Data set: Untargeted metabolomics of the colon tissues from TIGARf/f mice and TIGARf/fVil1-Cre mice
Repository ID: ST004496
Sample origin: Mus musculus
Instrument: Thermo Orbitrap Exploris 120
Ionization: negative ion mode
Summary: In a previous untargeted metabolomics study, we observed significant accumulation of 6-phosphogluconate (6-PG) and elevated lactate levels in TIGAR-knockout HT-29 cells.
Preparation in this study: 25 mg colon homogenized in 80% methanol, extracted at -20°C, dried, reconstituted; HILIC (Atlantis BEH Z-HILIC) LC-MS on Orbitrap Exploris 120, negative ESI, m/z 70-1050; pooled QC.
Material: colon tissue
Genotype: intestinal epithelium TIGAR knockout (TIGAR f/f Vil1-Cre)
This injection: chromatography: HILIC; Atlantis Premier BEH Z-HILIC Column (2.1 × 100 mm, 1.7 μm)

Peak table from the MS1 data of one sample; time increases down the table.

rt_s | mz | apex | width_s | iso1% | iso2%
203 | 112.988 | 6.4e5 | 5 | - | -
203 | 120.038 | 3.7e5 | 1 | - | -
204 | 132.868 | 3.1e6 | 5 | - | -
204 | 201.071 | 1.9e6 | 3 | 20 | -
204 | 134.865 | 1.5e6 | 10 | - | -
204 | 351.145 | 1.5e6 | 2 | 22 | 47
204 | 136.863 | 1.1e6 | 3 | - | -
204 | 223.028 | 7.9e5 | 5 | - | -
204 | 258.109 | 7.5e5 | 3 | - | -
204 | 84.951 | 3.8e5 | 5 | - | -
204 | 275.049 | 3.6e5 | 3 | - | -
204 | 174.041 | 3.6e5 | 6 | - | -
204 | 142.973 | 3.5e5 | 3 | - | -
204 | 277.068 | 2.3e6 | 4 | 16 | -
204 | 369.120 | 2.0e6 | 2 | 13 | -
204 | 222.044 | 1.8e6 | 3 | - | -
204 | 429.142 | 1.3e6 | 2 | - | -
204 | 313.044 | 9.1e5 | 4 | - | -
204 | 240.055 | 7.6e5 | 4 | - | -
204 | 83.014 | 6.1e5 | 3 | - | -
204 | 349.058 | 5.7e5 | 3 | - | -
204 | 192.034 | 4.5e5 | 3 | - | -
204 | 144.870 | 4.1e5 | 5 | - | -
204 | 312.999 | 3.9e5 | 5 | - | -
204 | 70.946 | 3.5e5 | 7 | - | -
204 | 152.002 | 3.5e5 | 7 | - | -
204 | 203.087 | 3.7e6 | 4 | - | -
204 | 333.148 | 1.1e6 | 2 | - | -
204 | 347.130 | 9.8e5 | 3 | - | -
204 | 337.044 | 9.4e5 | 3 | - | -
204 | 135.031 | 9.0e5 | 2 | - | -
204 | 126.056 | 5.3e5 | 3 | - | -
205 | 118.087 | 3.1e6 | 3 | - | -
205 | 187.042 | 2.1e6 | 5 | - | -
205 | 87.009 | 1.7e6 | 6 | - | -
205 | 130.087 | 1.0e6 | 12 | - | -
205 | 245.043 | 8.6e5 | 3 | - | -
205 | 115.004 | 8.4e5 | 6 | - | -
205 | 222.033 | 6.4e5 | 2 | - | -
205 | 169.831 | 6.1e5 | 5 | - | -
205 | 166.984 | 5.5e5 | 5 | - | -
205 | 286.045 | 4.6e5 | 8 | - | -
205 | 94.981 | 4.6e5 | 3 | - | -
205 | 158.847 | 4.1e5 | 4 | - | -
205 | 169.834 | 4.1e5 | 4 | - | -
205 | 254.971 | 4.1e5 | 3 | - | -
205 | 140.976 | 3.5e5 | 6 | - | -
205 | 195.811 | 3.6e6 | 6 | - | -
205 | 199.805 | 2.7e6 | 6 | - | -
205 | 194.049 | 2.5e6 | 5 | - | -
205 | 160.062 | 2.4e6 | 3 | - | -
205 | 218.103 | 2.1e6 | 7 | 22 | -
205 | 179.056 | 1.9e6 | 7 | - | -
205 | 102.020 | 1.7e6 | 2 | - | -
205 | 350.126 | 1.6e6 | 3 | 23 | -
205 | 126.020 | 1.1e6 | 6 | - | -
205 | 220.036 | 1.0e6 | 3 | - | -
205 | 113.024 | 9.7e5 | 7 | - | -
205 | 82.954 | 8.7e5 | 5 | - | -
205 | 248.040 | 8.0e5 | 3 | - | -
205 | 260.095 | 8.0e5 | 3 | - | -
205 | 218.995 | 6.9e5 | 2 | - | -
205 | 267.050 | 6.6e5 | 2 | - | -
205 | 127.051 | 5.8e5 | 19 | - | -
205 | 264.077 | 5.7e5 | 4 | - | -
205 | 329.103 | 5.7e5 | 4 | - | -
205 | 363.022 | 4.0e5 | 4 | - | -
205 | 256.030 | 3.9e5 | 2 | - | -
205 | 173.009 | 2.6e6 | 6 | - | -
205 | 85.029 | 1.8e6 | 10 | - | -
205 | 131.035 | 1.5e6 | 5 | - | -
205 | 118.051 | 1.4e6 | 4 | - | -
205 | 147.030 | 1.1e6 | 5 | - | -
205 | 158.046 | 9.0e5 | 2 | - | -
205 | 153.869 | 8.6e5 | 5 | - | -
205 | 267.073 | 6.9e5 | 2 | - | -
205 | 263.058 | 6.6e5 | 1 | - | -
205 | 209.067 | 6.2e5 | 5 | - | -
205 | 337.095 | 5.5e5 | 4 | - | -
205 | 315.156 | 5.3e5 | 6 | - | -
205 | 223.009 | 4.6e5 | 3 | - | -
205 | 323.118 | 4.3e5 | 6 | - | -
205 | 367.105 | 4.2e5 | 2 | - | -
205 | 143.035 | 4.1e5 | 6 | - | -
205 | 132.067 | 4.0e5 | 2 | - | -
205 | 293.176 | 3.8e5 | 5 | - | -
205 | 217.997 | 3.8e5 | 2 | - | -
205 | 265.055 | 3.1e6 | 4 | - | -
205 | 300.039 | 2.5e6 | 5 | - | -
205 | 187.077 | 2.0e6 | 3 | - | -
205 | 111.009 | 1.8e6 | 7 | - | -
205 | 204.033 | 1.8e6 | 4 | - | -
205 | 222.020 | 1.7e6 | 4 | - | -
205 | 82.030 | 1.6e6 | 4 | - | -
205 | 142.999 | 1.5e6 | 5 | - | -
205 | 228.993 | 1.5e6 | 5 | - | -
205 | 404.132 | 1.1e6 | 5 | - | -
205 | 78.959 | 1.1e6 | 8 | - | -
205 | 277.074 | 1.0e6 | 2 | - | -
205 | 246.079 | 1.0e6 | 3 | - | -
205 | 253.974 | 8.1e5 | 3 | - | -
205 | 308.098 | 7.9e5 | 4 | - | -
205 | 289.070 | 7.9e5 | 3 | - | -
205 | 208.935 | 6.7e5 | 3 | - | -
205 | 289.037 | 6.6e5 | 2 | - | -
205 | 349.129 | 5.9e5 | 4 | - | -
205 | 290.087 | 5.7e5 | 4 | - | -
205 | 410.147 | 5.4e5 | 2 | - | -
205 | 406.129 | 4.9e5 | 4 | - | -
205 | 83.014 | 4.9e5 | 3 | - | -
205 | 221.024 | 4.9e5 | 5 | - | -
205 | 259.976 | 3.8e5 | 3 | - | -
205 | 180.034 | 3.8e5 | 4 | - | -
205 | 98.949 | 3.6e5 | 4 | - | -
206 | 74.025 | 3.1e6 | 1 | - | -
206 | 363.087 | 1.6e6 | 9 | - | -
206 | 161.046 | 7.2e5 | 6 | - | -
206 | 359.124 | 5.0e5 | 5 | - | -
206 | 199.072 | 2.1e6 | 3 | - | -
206 | 326.018 | 7.3e5 | 3 | - | -
206 | 185.047 | 6.0e5 | 4 | - | -
206 | 256.000 | 4.1e5 | 3 | - | -
206 | 266.804 | 3.9e5 | 3 | - | -
206 | 276.057 | 1.8e6 | 5 | - | -
206 | 319.007 | 1.3e6 | 4 | - | -
206 | 187.042 | 1.3e6 | 3 | - | -
206 | 82.030 | 1.1e6 | 2 | - | -
206 | 142.051 | 1.0e6 | 11 | - | -
206 | 84.045 | 1.0e6 | 2 | - | -
206 | 231.099 | 9.8e5 | 3 | - | -
206 | 147.049 | 9.0e5 | 2 | - | -
206 | 72.045 | 7.7e5 | 3 | - | -
206 | 278.054 | 6.8e5 | 4 | - | -
206 | 248.060 | 6.2e5 | 4 | - | -
206 | 344.028 | 5.1e5 | 4 | - | -
206 | 210.932 | 4.8e5 | 2 | - | -
206 | 321.004 | 4.6e5 | 3 | - | -
206 | 186.045 | 4.5e5 | 7 | - | -
206 | 91.029 | 3.8e5 | 12 | - | -
206 | 322.114 | 1.8e6 | 8 | - | -
206 | 133.014 | 1.6e6 | 5 | - | -
206 | 167.021 | 1.4e6 | 4 | - | -
206 | 96.970 | 1.1e6 | 9 | - | -
206 | 104.035 | 1.0e6 | 2 | - | -
206 | 96.922 | 9.9e5 | 11 | - | -
206 | 98.025 | 9.9e5 | 3 | - | -
206 | 134.866 | 9.8e5 | 9 | - | -
206 | 75.009 | 9.3e5 | 8 | - | -
206 | 175.025 | 6.3e5 | 6 | - | -
206 | 233.030 | 3.7e5 | 1 | - | -
207 | 131.890 | 1.3e6 | 4 | - | -
207 | 173.093 | 5.5e5 | 7 | - | -
207 | 173.026 | 4.1e5 | 3 | - | -
207 | 305.249 | 4.1e5 | 4 | - | -
207 | 188.074 | 3.0e6 | 2 | - | -
207 | 129.893 | 1.3e6 | 5 | - | -
207 | 362.094 | 6.5e5 | 7 | - | -
207 | 126.031 | 3.8e5 | 14 | - | -
208 | 129.019 | 3.4e6 | 1 | - | -
208 | 162.074 | 7.0e5 | 1 | - | -
208 | 138.924 | 3.9e5 | 3 | - | -
208 | 198.954 | 1.3e6 | 2 | - | -
208 | 129.019 | 2.5e6 | 2 | - | -
209 | 99.926 | 6.4e5 | 9 | - | -
209 | 154.947 | 5.3e5 | 8 | - | -
209 | 132.868 | 2.3e6 | 4 | - | -
209 | 135.031 | 1.5e6 | 6 | - | -
209 | 171.077 | 9.5e5 | 9 | - | -
210 | 154.934 | 5.2e5 | 10 | - | -
210 | 198.954 | 1.7e6 | 4 | - | -
210 | 166.835 | 1.4e6 | 7 | - | -
210 | 152.937 | 6.0e5 | 7 | - | -
210 | 197.958 | 4.2e5 | 5 | - | -
210 | 129.019 | 2.6e6 | 2 | - | -
210 | 110.926 | 6.7e5 | 6 | - | -
210 | 100.040 | 6.2e5 | 10 | - | -
210 | 244.094 | 4.1e5 | 4 | - | -
211 | 173.009 | 1.4e6 | 1 | - | -
211 | 117.019 | 8.8e5 | 7 | - | -
211 | 151.026 | 7.4e5 | 10 | - | -
211 | 145.062 | 2.5e6 | 2 | 8 | -
211 | 168.989 | 9.7e5 | 27 | - | -
211 | 133.887 | 5.3e5 | 6 | - | -
211 | 158.046 | 5.0e5 | 4 | - | -
211 | 164.840 | 3.5e6 | 9 | - | -
211 | 135.031 | 1.6e6 | 5 | 9 | -
211 | 132.868 | 1.6e6 | 2 | - | -
211 | 276.932 | 1.5e6 | 3 | - | -
211 | 306.077 | 9.3e5 | 9 | - | -
211 | 73.030 | 8.4e5 | 9 | - | -
211 | 134.884 | 7.8e5 | 7 | - | -
211 | 258.921 | 4.9e5 | 4 | - | -
211 | 379.027 | 4.2e5 | 2 | - | -
211 | 275.935 | 3.8e5 | 4 | - | -
211 | 411.127 | 3.6e5 | 4 | - | -
212 | 145.062 | 2.4e6 | 2 | - | -
212 | 343.050 | 2.4e6 | 3 | 8 | -
212 | 184.047 | 1.7e6 | 2 | - | -
212 | 283.030 | 1.2e6 | 3 | - | -
212 | 164.838 | 1.0e6 | 8 | - | -
212 | 166.837 | 1.0e6 | 8 | - | -
212 | 231.099 | 9.6e5 | 4 | - | -
212 | 319.080 | 8.3e5 | 3 | - | -
212 | 465.103 | 7.4e5 | 2 | 20 | 31
212 | 168.832 | 7.0e5 | 8 | - | -
212 | 114.921 | 6.3e5 | 14 | - | -
212 | 312.908 | 5.7e5 | 3 | 28 | 39
212 | 241.001 | 5.6e5 | 4 | - | -
212 | 342.054 | 4.9e5 | 3 | - | -
212 | 232.925 | 4.4e5 | 8 | - | -
212 | 295.130 | 3.7e5 | 3 | - | -
212 | 201.088 | 3.7e5 | 2 | - | -
212 | 276.978 | 3.5e5 | 2 | - | -
212 | 221.067 | 2.5e6 | 2 | 11 | -
212 | 386.120 | 8.5e5 | 3 | 28 | -
212 | 141.017 | 8.2e5 | 2 | - | -
212 | 208.845 | 4.9e5 | 2 | - | -
212 | 266.089 | 4.6e5 | 15 | - | -
212 | 194.906 | 2.1e6 | 2 | - | -
212 | 303.233 | 8.1e5 | 20 | - | -
212 | 130.051 | 7.0e5 | 7 | - | -
212 | 270.798 | 6.9e5 | 3 | - | -
212 | 152.884 | 4.6e5 | 2 | - | -
212 | 129.019 | 3.4e6 | 1 | - | -
212 | 167.834 | 3.3e6 | 2 | - | -
212 | 99.009 | 2.4e6 | 3 | - | -
212 | 159.905 | 2.1e6 | 2 | 7 | 10
212 | 402.117 | 2.0e6 | 2 | 20 | 37
212 | 101.024 | 1.9e6 | 1 | - | -
212 | 142.999 | 1.9e6 | 4 | - | -
212 | 163.061 | 1.4e6 | 2 | - | -
212 | 317.065 | 1.4e6 | 3 | - | -
212 | 268.801 | 1.3e6 | 2 | - | -
212 | 181.072 | 1.2e6 | 2 | - | -
212 | 204.088 | 1.1e6 | 2 | 9 | -
212 | 102.056 | 1.1e6 | 2 | 10 | -
212 | 116.929 | 9.5e5 | 2 | - | -
212 | 112.988 | 8.4e5 | 3 | - | -
212 | 104.035 | 8.1e5 | 4 | - | -
212 | 216.036 | 7.9e5 | 3 | 20 | 32
212 | 359.124 | 7.6e5 | 2 | - | -
212 | 266.804 | 7.2e5 | 3 | - | -
212 | 210.842 | 6.8e5 | 2 | - | -
212 | 180.860 | 6.2e5 | 4 | - | -
212 | 84.045 | 6.1e5 | 4 | - | -
212 | 114.920 | 5.7e5 | 9 | - | -
212 | 208.935 | 5.7e5 | 4 | - | -
212 | 145.014 | 5.2e5 | 5 | - | -
212 | 319.062 | 4.5e5 | 4 | - | -
212 | 294.993 | 4.5e5 | 3 | - | -
212 | 233.030 | 4.3e5 | 2 | - | -
212 | 195.906 | 4.1e5 | 2 | - | -
212 | 184.000 | 3.9e5 | 2 | - | -
212 | 177.860 | 3.9e5 | 2 | - | -
212 | 196.029 | 3.8e5 | 3 | - | -
212 | 103.004 | 3.8e5 | 4 | - | -
212 | 150.887 | 3.7e5 | 3 | - | -
213 | 173.009 | 3.1e6 | 2 | - | -
213 | 129.019 | 2.8e6 | 3 | - | -
213 | 88.040 | 1.8e6 | 22 | - | -
213 | 112.922 | 1.4e6 | 10 | - | -
213 | 173.057 | 1.2e6 | 4 | - | -
213 | 187.072 | 1.1e6 | 1 | - | -
213 | 140.010 | 4.9e5 | 3 | - | -
213 | 126.905 | 4.8e5 | 1 | - | -
213 | 161.009 | 4.0e5 | 3 | - | -
213 | 92.928 | 3.6e6 | 2 | - | -
213 | 141.017 | 2.5e6 | 1 | - | -
213 | 134.047 | 9.5e5 | 9 | - | -
213 | 119.947 | 7.0e5 | 2 | - | -
213 | 208.986 | 6.3e5 | 3 | - | -
213 | 209.949 | 2.5e6 | 2 | 13 | 15
213 | 197.808 | 1.5e6 | 2 | - | -
213 | 203.023 | 5.4e5 | 3 | - | -
213 | 87.045 | 4.2e5 | 4 | - | -
213 | 102.056 | 1.5e6 | 1 | 7 | -
213 | 112.923 | 1.2e6 | 4 | - | -
213 | 85.004 | 6.5e5 | 9 | - | -
213 | 283.264 | 5.2e5 | 17 | - | -
213 | 429.136 | 3.5e5 | 2 | - | -
214 | 185.022 | 5.2e5 | 1 | - | -
214 | 146.966 | 1.9e6 | 1 | - | -
214 | 145.062 | 1.6e6 | 8 | - | -
214 | 302.073 | 7.3e5 | 4 | - | -
214 | 181.072 | 3.5e5 | 3 | - | -
215 | 119.947 | 9.1e5 | 3 | - | -
215 | 83.025 | 7.9e5 | 3 | - | -
215 | 203.023 | 5.7e5 | 6 | - | -
215 | 112.052 | 1.8e6 | 4 | - | -
215 | 90.028 | 1.3e6 | 2 | - | -
215 | 111.020 | 1.2e6 | 2 | - | -
216 | 173.009 | 8.8e5 | 4 | - | -
216 | 87.009 | 4.8e5 | 8 | - | -
216 | 135.031 | 9.0e5 | 5 | - | -
216 | 134.047 | 8.7e5 | 3 | - | -
216 | 202.026 | 5.1e5 | 12 | 24 | -
216 | 126.905 | 3.9e5 | 5 | - | -
216 | 114.056 | 1.4e6 | 5 | - | -
216 | 90.028 | 1.2e6 | 1 | - | -
216 | 116.072 | 7.9e5 | 5 | - | -
216 | 146.966 | 2.3e6 | 5 | - | -
217 | 141.017 | 3.7e6 | 5 | - | -
217 | 85.004 | 6.9e5 | 3 | - | -
218 | 134.895 | 1.3e6 | 3 | - | -
218 | 372.029 | 4.2e5 | 2 | 9 | -
218 | 112.923 | 7.4e5 | 3 | - | -
218 | 243.062 | 5.4e5 | 5 | 10 | -
218 | 217.003 | 4.1e5 | 9 | - | -
218 | 287.052 | 3.1e6 | 4 | 12 | 2
218 | 142.999 | 6.2e5 | 2 | - | -
219 | 74.025 | 7.7e5 | 4 | - | -
219 | 179.056 | 1.2e6 | 6 | - | -
219 | 103.004 | 1.1e6 | 3 | 4 | -
219 | 143.991 | 3.7e5 | 5 | - | -
220 | 105.019 | 1.4e6 | 1 | - | -
220 | 142.999 | 6.9e5 | 1 | - | -
220 | 71.014 | 6.7e5 | 5 | - | -
220 | 173.009 | 5.8e5 | 2 | - | -
220 | 367.105 | 1.8e6 | 2 | 14 | 3
220 | 88.040 | 1.2e6 | 1 | - | -
220 | 163.025 | 5.6e5 | 2 | 8 | -
220 | 366.108 | 4.5e5 | 2 | 18 | 54
220 | 179.056 | 1.4e6 | 3 | - | -
220 | 85.004 | 8.4e5 | 2 | - | -
220 | 130.087 | 6.0e5 | 5 | - | -
221 | 156.991 | 1.7e6 | 1 | - | -
221 | 105.019 | 1.3e6 | 1 | - | -
221 | 83.025 | 1.1e6 | 7 | - | -
221 | 135.032 | 5.8e5 | 2 | - | -
221 | 187.109 | 2.0e6 | 1 | 9 | -
221 | 162.077 | 1.9e6 | 2 | - | -
221 | 113.024 | 5.9e5 | 1 | - | -
221 | 181.072 | 1.7e6 | 1 | 6 | -
221 | 217.119 | 1.5e6 | 1 | 9 | -
221 | 510.183 | 1.2e6 | 1 | 24 | -
221 | 134.047 | 8.5e5 | 6 | - | -
221 | 223.082 | 4.1e5 | 2 | - | -
221 | 221.031 | 3.7e5 | 1 | - | -
221 | 88.040 | 1.3e6 | 3 | - | -
221 | 158.989 | 9.0e5 | 1 | - | -
221 | 320.997 | 5.1e5 | 2 | - | -
222 | 90.028 | 9.4e5 | 2 | - | -
222 | 187.001 | 6.5e5 | 1 | - | -
222 | 74.025 | 7.4e5 | 4 | - | -
222 | 158.995 | 5.8e5 | 1 | - | -
222 | 338.969 | 4.7e5 | 12 | - | -
223 | 299.003 | 7.1e5 | 4 | - | -
223 | 156.986 | 5.2e5 | 4 | - | -
223 | 630.902 | 1.5e6 | 11 | 21 | -
223 | 826.856 | 6.7e5 | 9 | - | -
223 | 88.040 | 1.2e6 | 6 | - | -
223 | 728.879 | 9.6e5 | 10 | - | -
223 | 494.956 | 6.1e5 | 10 | 24 | 33
224 | 71.875 | 1.1e6 | 1 | - | -
224 | 187.001 | 1.5e6 | 5 | - | -
224 | 480.932 | 4.5e5 | 4 | - | -
224 | 435.951 | 3.5e5 | 4 | - | -
224 | 132.946 | 1.2e6 | 5 | - | -
224 | 688.809 | 6.5e5 | 9 | - | -
224 | 352.958 | 4.9e5 | 2 | - | -
224 | 828.854 | 4.2e5 | 4 | - | -
225 | 134.943 | 4.5e5 | 5 | - | -
225 | 624.829 | 3.9e5 | 3 | - | -
225 | 328.901 | 9.7e5 | 5 | - | -
225 | 382.955 | 5.9e5 | 5 | - | -
225 | 330.898 | 4.9e5 | 5 | - | -
225 | 534.883 | 3.8e5 | 4 | - | -
225 | 843.833 | 2.8e6 | 4 | - | -
225 | 72.097 | 8.0e5 | 2 | - | -
225 | 426.877 | 7.2e5 | 5 | - | -
225 | 578.909 | 4.7e5 | 2 | - | -
225 | 1038.783 | 2.6e6 | 4 | 36 | 79
225 | 71.875 | 2.0e6 | 2 | - | -
225 | 82.762 | 1.2e6 | 4 | - | -
225 | 201.071 | 8.5e5 | 5 | - | -
225 | 338.929 | 5.2e5 | 5 | - | -
225 | 335.930 | 5.0e5 | 3 | - | -
225 | 524.854 | 5.0e5 | 4 | - | -
225 | 990.794 | 3.7e5 | 2 | 65 | -
226 | 650.872 | 3.3e6 | 4 | 21 | 11
226 | 748.849 | 2.9e6 | 4 | 22 | -
226 | 142.975 | 6.7e5 | 5 | - | -
226 | 134.047 | 5.8e5 | 8 | - | -
226 | 622.831 | 5.1e5 | 5 | - | -
226 | 720.808 | 4.2e5 | 5 | - | -
226 | 632.860 | 3.7e5 | 5 | - | -
226 | 202.079 | 3.7e6 | 5 | 15 | -
226 | 454.917 | 1.9e6 | 4 | - | -
226 | 203.087 | 1.9e6 | 5 | - | -
226 | 552.894 | 1.8e6 | 4 | - | -
226 | 93.648 | 6.5e5 | 4 | - | -
226 | 82.984 | 5.4e5 | 4 | - | -
226 | 944.803 | 1.3e6 | 4 | 36 | 20
226 | 159.992 | 7.1e5 | 5 | - | -
226 | 1042.780 | 6.3e5 | 4 | - | -
226 | 604.865 | 4.8e5 | 6 | - | -
226 | 139.976 | 6.4e5 | 5 | - | -
226 | 436.906 | 4.5e5 | 5 | - | -
226 | 256.972 | 4.3e5 | 4 | - | -
227 | 156.995 | 1.1e6 | 3 | 17 | -
